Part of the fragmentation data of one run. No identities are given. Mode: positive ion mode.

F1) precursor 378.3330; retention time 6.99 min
<mzs>85.0995 100.0758 107.0722 115.9587 117.0699 165.0758 166.0823 195.1280 241.0000 277.1476 286.9270 319.2226 330.2067 330.2833 343.0672 344.1823 353.2120 356.7273 376.2589 378.3381</mzs>
<intensities>8.4 5.2 5.5 7.0 4.7 6.4 5.8 5.5 5.8 6.7 5.2 4.9 4.7 9.0 9.9 6.7 9.3 7.0 4.7 100.0</intensities>

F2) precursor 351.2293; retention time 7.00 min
<mzs>90.0549 119.0856 151.1099 171.1132 175.1139 193.1251 193.1605 224.0245 225.0829 263.1023 271.1388 273.1582 291.1359 297.1212 303.1873 311.2849 329.8972 332.2718 333.2776 349.2026 349.2654 349.3279 351.2272</mzs>
<intensities>5.1 5.6 6.4 4.3 5.1 7.9 6.6 4.3 9.9 6.1 4.6 5.9 4.3 6.9 7.6 4.6 4.1 7.6 5.6 5.3 5.1 5.6 100.0</intensities>

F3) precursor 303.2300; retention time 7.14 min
<mzs>75.0461 81.0707 83.0865 91.0537 105.0475 107.0872 118.0875 121.0966 153.0865 155.1001 167.1030 169.8747 176.0992 179.1516 191.0870 195.1375 204.1850 207.1386 223.1654 235.1754 259.2399 266.2122 269.2373 301.1824 303.2294</mzs>
<intensities>2.8 3.4 4.7 2.8 4.1 6.0 4.8 4.8 3.4 3.8 2.4 4.4 2.3 3.8 2.4 4.8 5.0 2.6 2.3 6.1 2.3 2.3 3.3 3.4 100.0</intensities>

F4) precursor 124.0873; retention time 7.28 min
<mzs>113.0246 124.0882</mzs>
<intensities>10.3 100.0</intensities>

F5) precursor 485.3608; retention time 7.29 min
<mzs>83.0854 88.0383 98.9851 121.0163 140.0526 155.0079 167.1375 173.0223 185.2217 190.1246 211.0858 216.9267 240.1068 245.2229 260.0530 263.0337 268.2167 304.7184 313.2773 314.2718 337.0918 343.2013 358.9961 371.9293 386.9810 425.8879 446.2645 449.2762 449.3920 460.8216 466.4557 468.3535 482.4106 483.2829 485.3581</mzs>
<intensities>3.1 5.1 4.4 3.9 3.6 6.5 4.8 3.1 3.9 4.6 5.4 8.3 3.7 2.9 3.4 6.3 2.9 3.7 22.6 2.7 3.2 3.9 4.2 5.9 4.1 4.6 3.1 3.6 3.4 3.6 5.3 3.4 4.4 6.8 100.0</intensities>

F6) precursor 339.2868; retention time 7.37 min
<mzs>123.1195 166.0897 203.1788 211.1336 214.0599 218.1699 253.0712 258.0782 271.1191 277.2627 281.2054 294.2815 309.9016 337.0402 337.1017 337.2798 339.2859</mzs>
<intensities>3.6 2.6 3.7 2.3 3.6 4.1 2.8 2.2 3.5 2.6 2.4 3.8 2.3 5.3 90.8 14.5 100.0</intensities>

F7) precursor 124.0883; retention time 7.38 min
<mzs>123.0930 124.0423 124.0872</mzs>
<intensities>14.3 3.6 100.0</intensities>

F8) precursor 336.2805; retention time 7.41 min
<mzs>75.0426 93.0578 107.0858 128.1084 138.9074 147.1118 169.1994 185.1550 188.8791 193.1183 196.1427 199.1674 205.1528 207.1383 214.0939 233.2305 235.1354 248.9062 260.1338 285.2474 311.0296 317.2205 321.3147</mzs>
<intensities>43.3 86.7 33.3 33.3 35.0 33.3 61.6 48.3 36.7 36.7 61.6 53.4 100.0 56.7 35.0 73.3 28.3 56.7 36.7 36.7 48.3 43.3 50.0</intensities>

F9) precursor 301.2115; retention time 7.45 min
<mzs>83.0853 85.1051 86.1048 90.0638 104.0789 109.1037 113.0610 113.0961 122.1055 124.1179 124.8508 126.0986 136.1197 168.1468 187.1502 212.0965 222.2281 229.1344 240.2417 254.8752 255.1208 257.2290 257.2603 258.2525 259.2568 260.2538 264.2630 275.2610 276.2627 277.2693 299.0546 299.1327 301.2124</mzs>
<intensities>1.1 1.2 2.5 1.1 2.2 2.3 0.8 0.9 0.7 0.8 1.1 1.6 0.7 1.4 0.8 1.4 1.1 0.7 4.6 1.0 1.2 0.7 1.6 13.8 2.6 1.5 0.8 0.8 6.1 2.2 0.8 1.1 100.0</intensities>

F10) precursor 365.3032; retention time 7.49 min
<mzs>84.0498 109.1038 123.0390 158.9680 167.9179 198.0126 226.9508 264.2041 265.0729 345.1401 360.1480 360.8919 363.2903 365.3023</mzs>
<intensities>5.0 3.6 3.0 3.9 3.8 3.6 6.1 3.2 4.5 3.2 4.1 6.4 20.8 100.0</intensities>

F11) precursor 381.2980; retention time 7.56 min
<mzs>81.0690 109.1034 114.9861 131.0019 165.1268 174.9888 175.1448 183.9978 185.0150 189.0014 189.1568 190.9965 195.0665 198.9781 199.0105 203.0176 205.0152 213.0459 214.0256 215.0351 225.0594 237.0779 245.2242 269.1271 306.3245 321.1317 338.1613 339.1773 341.1727 356.2076 357.1931 358.2081 359.1915 379.2862 379.3384 381.2988</mzs>
<intensities>1.5 1.5 1.3 1.7 1.4 3.4 1.3 1.4 3.8 4.7 1.5 4.5 1.7 1.4 3.6 1.8 2.0 2.1 1.4 1.9 1.4 1.4 2.8 1.5 2.0 1.4 1.8 4.0 1.8 1.4 10.8 2.8 3.2 5.6 1.6 100.0</intensities>

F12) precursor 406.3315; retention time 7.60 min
<mzs>83.0823 99.1175 129.9766 184.0719 188.0269 203.0204 229.1386 247.0925 251.0735 262.2557 264.2620 284.1458 291.1789 321.0957 339.2264 340.2411 347.1765 351.1984 357.2433 360.3175 361.8007 362.3205 363.2549 364.1930 389.3474 404.3548 406.3311</mzs>
<intensities>4.5 5.4 4.1 6.1 5.0 5.2 5.4 5.6 4.7 7.2 3.8 5.6 4.1 5.0 11.3 4.3 5.4 3.6 6.5 14.6 3.6 4.1 5.6 5.2 5.0 5.6 100.0</intensities>

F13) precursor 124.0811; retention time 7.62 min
<mzs>84.0566 107.0620 115.9563</mzs>
<intensities>100.0 100.0 76.2</intensities>

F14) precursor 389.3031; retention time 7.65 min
<mzs>84.0438 85.1027 103.0379 109.0681 122.0265 148.0836 171.9678 237.0811 265.2499 266.2573 276.2679 357.1926 363.1649 365.1752 375.7960 387.2279 387.2727</mzs>
<intensities>100.0 61.7 58.8 55.9 58.8 97.1 47.1 55.9 79.4 52.9 55.9 50.0 67.7 52.9 82.3 70.6 67.7</intensities>

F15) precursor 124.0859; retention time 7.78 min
<mzs>108.0791 124.0867</mzs>
<intensities>3.4 100.0</intensities>

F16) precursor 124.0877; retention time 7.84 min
<mzs>123.0893 123.9609 124.0603 124.0868</mzs>
<intensities>16.7 3.3 7.3 100.0</intensities>

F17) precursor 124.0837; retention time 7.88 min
<mzs>83.0607 100.9460 124.0875</mzs>
<intensities>5.1 3.3 100.0</intensities>

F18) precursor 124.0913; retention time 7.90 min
<mzs>97.0765 108.0563 116.9744</mzs>
<intensities>100.0 68.6 62.8</intensities>

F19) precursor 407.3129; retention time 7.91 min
<mzs>155.0087 184.0762 242.8459 250.2519 264.2659 265.2635 269.8554 305.2407 327.1358 342.3141 346.2042 360.3293 391.3587 407.3134</mzs>
<intensities>2.7 19.8 8.5 5.1 2.6 3.2 3.7 2.9 6.2 3.5 2.9 2.9 2.7 100.0</intensities>

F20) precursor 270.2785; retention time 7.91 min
<mzs>83.0865 84.0825 97.0994 109.1069 148.0849 165.0958 184.8884 208.9136 211.0477 252.2585 253.1698 270.2770</mzs>
<intensities>6.3 4.8 12.6 4.3 5.3 5.8 5.5 6.5 4.8 6.0 6.3 100.0</intensities>

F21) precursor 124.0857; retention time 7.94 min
<mzs>84.0430 115.9626 116.9678 124.0864</mzs>
<intensities>2.9 2.8 2.6 100.0</intensities>

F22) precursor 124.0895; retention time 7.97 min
<mzs>83.0589 98.9395 115.9684 116.9711 124.0882</mzs>
<intensities>4.5 3.2 3.1 7.6 100.0</intensities>

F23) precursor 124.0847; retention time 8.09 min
<mzs>116.9722 124.0867</mzs>
<intensities>6.4 100.0</intensities>

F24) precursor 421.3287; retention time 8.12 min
<mzs>80.9459 82.9425 123.1174 124.9270 138.1382 149.0242 161.1302 170.1099 175.9887 185.8899 198.9991 254.1377 267.2652 311.1237 326.2879 383.3227 418.3631 419.2779 419.3344 419.3895 421.3270</mzs>
<intensities>1.5 2.3 1.8 1.7 2.8 1.6 2.1 1.7 1.6 1.7 1.8 1.5 1.9 2.2 1.7 2.5 1.5 4.1 1.6 1.9 100.0</intensities>

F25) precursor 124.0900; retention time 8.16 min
<mzs>83.0582 84.0420 84.0809 102.9577 124.0860</mzs>
<intensities>1.6 1.9 1.7 1.5 100.0</intensities>

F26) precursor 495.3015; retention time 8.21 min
<mzs>85.1020 88.0337 98.9850 104.1087 108.0877 116.0786 124.0758 162.9064 184.0753 186.0715 209.2197 211.0347 233.1805 236.7999 242.8477 247.0502 248.2090 253.0290 284.8087 380.1616 394.2630 420.3144 436.2248 459.1224 473.1241 475.3268 475.4147 480.7343 482.4695 491.3836 493.3717 493.5502 493.7861 495.3011</mzs>
<intensities>5.4 4.4 5.1 7.8 6.6 4.9 4.2 4.6 7.8 5.6 7.6 8.3 5.4 5.4 6.4 5.6 8.8 6.8 5.4 6.8 4.6 5.4 3.9 5.9 5.1 4.6 5.1 5.4 5.4 4.2 4.9 3.9 6.4 100.0</intensities>

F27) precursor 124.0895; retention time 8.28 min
<mzs>76.8752 82.0676 83.0610 116.9707 124.0864</mzs>
<intensities>3.1 1.7 3.2 3.2 100.0</intensities>

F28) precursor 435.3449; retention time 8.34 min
<mzs>82.9485 123.1188 154.9725 184.8883 190.8974 198.0162 212.8863 232.0915 251.0123 293.1214 300.9966 320.8657 366.1486 396.9225 416.2472 435.3438</mzs>
<intensities>7.1 6.3 6.1 14.8 5.1 4.6 4.9 5.1 6.3 6.8 5.6 6.3 8.8 4.9 5.8 100.0</intensities>

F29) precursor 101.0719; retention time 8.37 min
<mzs>98.0089 101.0715</mzs>
<intensities>27.7 100.0</intensities>

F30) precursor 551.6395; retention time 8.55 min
<mzs>85.0315 107.9664 113.0594 175.1305 184.9769 190.9041 219.9800 230.8942 248.1629 255.2125 258.9007 261.8528 282.2860 282.8311 291.0186 296.3313 298.3471 299.3569 304.2282 313.1985 345.0003 352.8619 402.2989 413.2214 478.3307 504.3224 532.5521 535.5237 548.3915 548.5447 549.2495 549.3795 549.4299 549.6149 551.6341</mzs>
<intensities>7.3 7.0 5.3 6.6 4.5 4.3 6.8 3.6 4.5 4.1 6.0 3.6 3.6 6.0 3.4 4.7 23.1 7.9 3.9 8.5 3.4 3.4 6.0 3.9 3.6 4.1 5.1 4.1 3.9 4.1 9.4 6.6 5.8 5.6 100.0</intensities>

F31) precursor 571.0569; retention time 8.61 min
<mzs>117.0874 159.9639 184.8776 185.1369 186.1235 214.9872 233.1717 248.9184 258.8852 262.1331 272.9851 276.8315 285.2360 285.8146 306.9671 339.2872 375.0460 389.8582 390.9178 446.7127 457.2752 487.3327 499.3976 505.6518 517.8032 525.6141 533.0370 551.4922 568.5682 571.0519</mzs>
<intensities>18.9 8.2 16.7 10.7 16.7 12.1 11.4 10.7 9.3 7.8 8.2 8.5 7.5 8.9 8.5 8.9 9.6 8.5 7.5 8.9 10.7 8.5 7.5 8.5 10.3 10.7 8.2 8.2 22.1 100.0</intensities>

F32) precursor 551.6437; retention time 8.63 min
<mzs>111.1167 117.0929 132.9878 140.9561 146.1118 151.0933 175.1338 184.8505 184.8855 214.9651 216.9114 237.2179 281.2421 286.0171 298.3461 299.3473 367.2540 379.4054 384.7410 386.1406 393.2600 411.0115 446.7239 450.5056 460.2361 469.3221 481.7925 482.6558 489.2938 494.0129 504.4906 530.8791 533.2047 549.4589 550.0026 550.0587</mzs>
<intensities>25.2 32.2 21.7 22.6 24.4 23.5 36.5 16.5 18.3 20.9 52.2 28.7 33.9 20.0 100.0 23.5 15.7 17.4 15.7 15.7 24.4 21.7 20.0 16.5 17.4 15.7 17.4 16.5 17.4 27.0 27.0 20.9 17.4 25.2 17.4 19.1</intensities>

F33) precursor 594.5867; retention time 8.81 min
<mzs>90.9741 98.1054 133.9724 158.9622 170.9627 184.2048 184.8917 190.9042 217.1418 236.2390 252.2638 264.2678 265.2420 265.2704 281.2408 282.2826 285.7831 294.8431 309.8361 310.3077 342.7900 346.7783 369.7930 426.7638 550.3459 558.5670 559.3264 559.5651 576.5732 578.1838 590.6246 590.8146 591.0716 591.4050 591.7344 592.4911</mzs>
<intensities>5.8 5.5 8.4 6.8 5.2 6.5 14.1 5.8 7.3 28.0 7.3 100.0 6.3 12.8 7.3 8.4 6.0 5.8 5.8 11.5 11.5 5.2 5.2 6.5 5.8 9.2 8.4 5.5 45.0 5.5 5.5 7.6 12.3 34.0 6.0 8.4</intensities>

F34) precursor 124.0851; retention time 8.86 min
<mzs>83.0615 107.9916 115.9639 124.0870</mzs>
<intensities>1.1 0.9 0.7 100.0</intensities>

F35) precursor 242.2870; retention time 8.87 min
<mzs>85.1016 160.9279 162.9131 182.8974 198.0894 225.1236 242.2838</mzs>
<intensities>10.7 3.6 5.0 6.6 3.0 2.9 100.0</intensities>

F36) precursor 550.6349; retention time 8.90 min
<mzs>80.9473 90.9773 104.0093 130.0653 165.1217 177.1581 183.9999 200.9508 211.1413 216.9202 247.2484 248.8624 252.8575 282.9111 283.2038 298.3448 299.3497 337.0596 352.8141 379.0717 384.7556 419.2686 432.3656 438.9177 510.3213 512.0245 519.1899 534.4805 547.2872 547.4374 547.7675 548.3896 548.5961 550.6277</mzs>
<intensities>3.2 2.6 1.6 1.6 2.2 2.3 2.3 1.8 1.9 3.9 1.9 2.5 1.8 1.5 1.8 6.7 3.1 2.1 2.5 1.6 1.7 2.7 1.7 2.1 1.6 2.8 2.7 2.0 2.6 2.5 1.5 2.3 1.6 100.0</intensities>

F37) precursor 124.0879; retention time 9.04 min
<mzs>83.0631 124.0871</mzs>
<intensities>3.0 100.0</intensities>

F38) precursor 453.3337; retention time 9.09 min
<mzs>80.9500 90.9766 114.9620 158.9603 183.0717 184.1305 184.8843 186.9810 187.0371 188.0434 214.9406 216.9255 218.9117 226.0780 244.8461 255.9140 256.9678 267.1346 269.8076 269.8625 282.8194 283.0166 284.8163 338.7809 361.3354 371.1422 385.1655 389.9777 410.7659 413.2658 415.8100 436.4105 451.0752 451.2279 451.2771 453.3321</mzs>
<intensities>5.0 3.2 2.9 2.6 2.5 3.6 2.6 5.7 67.7 13.3 2.6 6.4 3.0 4.4 2.6 2.3 3.0 4.0 2.2 2.2 2.8 3.7 3.6 2.6 2.8 2.9 2.5 3.5 2.3 4.3 4.7 4.3 2.3 6.8 2.5 100.0</intensities>

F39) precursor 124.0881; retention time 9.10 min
<mzs>83.0615 115.9618 124.0867</mzs>
<intensities>2.0 0.8 100.0</intensities>

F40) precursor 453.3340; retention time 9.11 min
<mzs>80.9480 83.0222 90.9761 138.1269 158.9582 187.0386 188.0413 205.0452 216.8848 216.9219 226.9215 239.2303 283.0575 284.1196 284.7878 284.8165 286.1070 309.0697 313.1315 326.2678 337.2393 366.8362 368.9708 388.8370 391.2383 408.7399 428.0081 436.4125 451.1626 451.2862 451.3246 453.3326</mzs>
<intensities>3.6 3.7 3.2 3.0 2.5 68.2 5.1 3.7 2.9 5.8 2.2 3.9 3.6 4.9 2.8 6.2 2.2 2.5 2.2 2.4 2.2 2.1 2.9 2.9 2.1 2.8 2.4 7.0 3.8 2.8 3.4 100.0</intensities>

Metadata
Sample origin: Homo sapiens
MS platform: impact
Run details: method: C18 reverse phase, ESI positive, Maxis Impact HD; material: feces; extract: ethanol-water (9:1); time: day 6; clinical group: healthy
Study: Malawi Legume Study
